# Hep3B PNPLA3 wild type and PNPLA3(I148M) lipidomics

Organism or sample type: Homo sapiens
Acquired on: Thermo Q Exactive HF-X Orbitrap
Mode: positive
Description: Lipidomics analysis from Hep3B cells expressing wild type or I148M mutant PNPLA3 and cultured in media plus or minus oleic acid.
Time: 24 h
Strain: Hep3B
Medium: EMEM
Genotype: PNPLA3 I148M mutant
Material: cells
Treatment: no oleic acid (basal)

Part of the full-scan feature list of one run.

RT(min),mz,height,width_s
16.86,628.5994,1.9e6,5
16.86,820.7029,1.7e6,6
16.86,650.6570,1.3e6,5
16.86,658.6494,6.0e5,6
16.87,666.6521,4.9e6,6
16.87,660.5690,1.7e6,6
16.87,1266.2009,1.3e6,5
16.87,586.5922,1.1e6,5
16.87,634.6130,7.4e5,5
16.89,714.6881,7.8e5,6
16.89,697.6610,5.9e5,7
16.90,674.6450,1.8e6,6
16.90,696.6262,1.5e6,6
16.90,656.6339,1.2e6,6
16.92,671.5587,6.0e5,6
16.93,1150.8185,6.0e5,8
16.96,1054.2968,3.2e6,5
16.96,1082.3087,6.1e5,5
16.98,828.6475,6.3e6,8
16.98,636.6287,1.6e6,5
16.99,800.6511,1.3e6,20
17.01,799.6388,7.0e5,7
17.04,773.6209,7.6e5,7
17.04,829.7103,7.0e5,18
17.05,863.6987,1.2e6,18
17.05,751.5638,9.4e5,7
17.05,856.7337,8.3e5,4
17.05,698.6085,7.8e5,6
17.05,703.5670,7.6e5,6
17.05,746.6060,7.0e5,7
17.05,768.6710,6.5e5,6
17.08,1483.3038,6.5e5,4
17.10,654.6378,1.4e6,6
17.10,1367.9118,1.0e6,6
17.10,1384.9413,7.9e5,6
17.11,1318.2326,4.0e6,4
17.11,686.5849,2.8e6,6
17.11,612.6076,1.7e6,5
17.11,876.6854,1.5e6,25
17.11,1296.2506,1.2e6,4
17.11,780.6261,8.2e5,6
17.13,944.7098,9.2e5,12
17.13,262.2528,6.4e5,5
17.14,383.3307,6.7e5,6
17.17,723.6015,4.6e6,171
17.17,813.6846,3.7e6,17
17.22,897.7124,7.1e5,19
17.23,662.6444,3.3e6,6
17.23,684.6280,2.9e6,5
17.23,644.6339,2.8e6,6
17.23,722.6093,7.0e5,14
17.25,776.6526,3.1e6,19
17.25,624.6286,1.5e6,5
17.25,727.5634,1.5e6,13
17.25,706.6813,9.3e5,6
17.25,749.6198,6.3e5,13
17.25,646.6110,6.0e5,5
17.26,802.6718,2.5e6,14
17.26,872.7010,2.0e6,18
17.28,892.6780,1.1e6,35
17.28,866.6584,9.3e5,16
17.29,814.6791,1.7e6,6
17.29,918.6927,1.2e6,15
17.29,874.6271,9.3e5,4
17.31,871.6976,6.6e6,17
17.31,650.6428,1.2e6,5
17.31,803.6732,1.1e6,18
17.31,821.7082,5.9e5,13
17.32,878.6599,2.9e6,6
17.32,777.6560,1.7e6,18
17.32,822.5498,1.0e6,9
17.34,984.9045,5.4e6,4
17.34,1011.9167,4.6e6,7
17.34,1026.9456,9.4e5,7
17.34,808.9342,9.3e5,6
17.34,384.3255,7.4e5,131
17.34,1025.9320,7.0e5,6
17.35,989.8609,3.4e6,7
17.35,920.7092,2.8e6,18
17.35,703.5664,1.5e6,9
17.35,698.6081,1.2e6,10
17.35,815.6087,1.1e6,15
17.35,824.6138,6.6e5,9
17.37,947.9112,5.1e6,7
17.37,874.6569,1.1e6,21
17.37,701.5483,1.1e6,6
17.37,905.6702,7.8e5,12
17.37,797.6907,6.0e5,14
17.38,369.3514,2.3e6,8
17.38,725.6159,1.0e6,13
17.38,668.6549,1.0e6,5
17.38,696.5931,8.6e5,6
17.38,1181.8611,6.7e5,5
17.40,852.6843,4.5e6,21
17.40,1164.8339,2.7e6,5
17.40,878.7004,9.3e5,31
17.41,642.6165,6.7e5,4
17.44,680.6664,3.1e6,7
17.44,828.6463,3.0e6,6
17.46,1128.3148,1.9e6,5
17.46,674.5822,1.5e6,9
17.46,624.6278,7.9e5,5
17.49,1283.1573,7.7e6,6
17.49,668.6178,2.8e6,8
17.49,818.6623,2.5e6,25
17.49,1310.1675,2.0e6,7
17.50,1246.1616,2.5e6,6
17.50,673.5738,2.4e6,5
17.50,1288.1121,1.8e6,6
17.50,395.3519,6.5e5,5
17.52,694.6341,1.8e6,8
17.52,600.6076,1.4e6,5
17.52,640.6015,7.6e5,4
17.54,826.7128,1.6e6,8
17.54,383.3307,6.3e5,5
17.56,724.6592,1.3e6,4
17.56,995.9106,8.8e5,5
17.56,848.6907,8.4e5,11
17.57,810.7179,6.3e5,7
17.57,824.6816,6.1e5,34
17.57,739.5715,5.9e5,158
17.59,634.6496,4.3e6,5
17.59,656.6316,8.7e5,5
17.62,647.5583,1.9e6,6
17.62,642.6030,1.4e6,5
17.63,662.6445,1.8e6,5
17.63,644.6342,1.5e6,5
17.63,725.6547,5.9e5,10
17.65,854.6608,2.7e6,6
17.66,822.6733,3.7e6,32
17.66,894.6939,2.8e6,17
17.66,816.6494,1.5e6,10
17.66,786.6374,8.0e5,6
17.68,720.6975,2.3e6,6
17.68,856.7262,8.8e5,6
17.68,714.6159,8.8e5,6
17.71,860.7340,7.7e5,7
17.73,608.6339,3.7e6,6
17.73,865.6889,6.7e5,7
17.73,630.6162,6.7e5,6
17.76,866.6589,6.0e5,7
17.78,736.6449,1.2e6,10
17.78,638.6463,9.8e5,6
17.79,710.6295,8.6e5,6
17.79,217.1046,7.1e5,79
17.81,1030.8049,1.3e6,11
17.81,762.6611,9.3e5,23
17.82,1056.8203,1.2e6,9
17.84,745.6564,6.1e6,151
17.85,577.5187,7.1e5,14
17.87,880.6763,7.7e5,5
17.88,656.6284,1.7e6,6
17.88,678.6864,1.4e6,6
17.88,1202.3345,1.2e6,5
17.88,696.5925,7.1e5,5
17.88,763.6643,6.2e5,22
17.90,1322.2636,6.7e6,3
17.90,829.7162,6.6e6,17
17.90,1300.2817,4.4e6,3
17.90,688.6004,4.3e6,6
17.90,614.6234,4.0e6,6
17.90,856.6769,2.0e6,6
17.90,264.2683,1.6e6,6
17.90,858.6930,1.3e6,32
17.90,383.3306,1.2e6,6
17.90,836.7327,1.1e6,6
17.90,282.2790,1.0e6,59
17.90,1306.2735,9.9e5,3
17.90,1284.2865,8.5e5,3
17.90,884.7103,8.5e5,18
17.90,854.6583,8.3e5,4
17.90,708.6975,6.6e5,6
17.90,214.3346,6.6e5,7
17.93,822.7179,2.8e6,5
17.93,862.7094,1.9e6,6
17.93,660.6650,1.1e6,5
17.94,760.6927,6.9e5,132
17.99,735.5692,2.1e6,6
17.99,271.1514,1.3e6,151
17.99,234.0971,8.5e5,183
17.99,757.6240,6.0e5,6
18.00,839.6971,6.8e5,9
18.00,678.6756,6.5e5,5
18.00,904.6778,6.1e5,5
18.05,888.7646,9.0e5,6
18.05,893.7206,6.6e5,8
18.06,867.7044,8.1e5,8
18.06,862.7491,6.6e5,11
18.08,852.6448,8.6e5,7
18.09,676.6602,2.0e6,6
18.09,658.6493,1.3e6,6
18.09,698.6421,1.3e6,5
18.11,1362.9439,2.1e6,11
18.11,995.9110,1.3e6,6
18.13,664.6627,9.2e5,6
18.17,622.6497,1.2e6,5
18.19,795.6285,7.1e6,6
18.19,839.6640,4.2e6,6
18.19,817.6102,3.8e6,6
18.19,369.3514,3.3e6,15
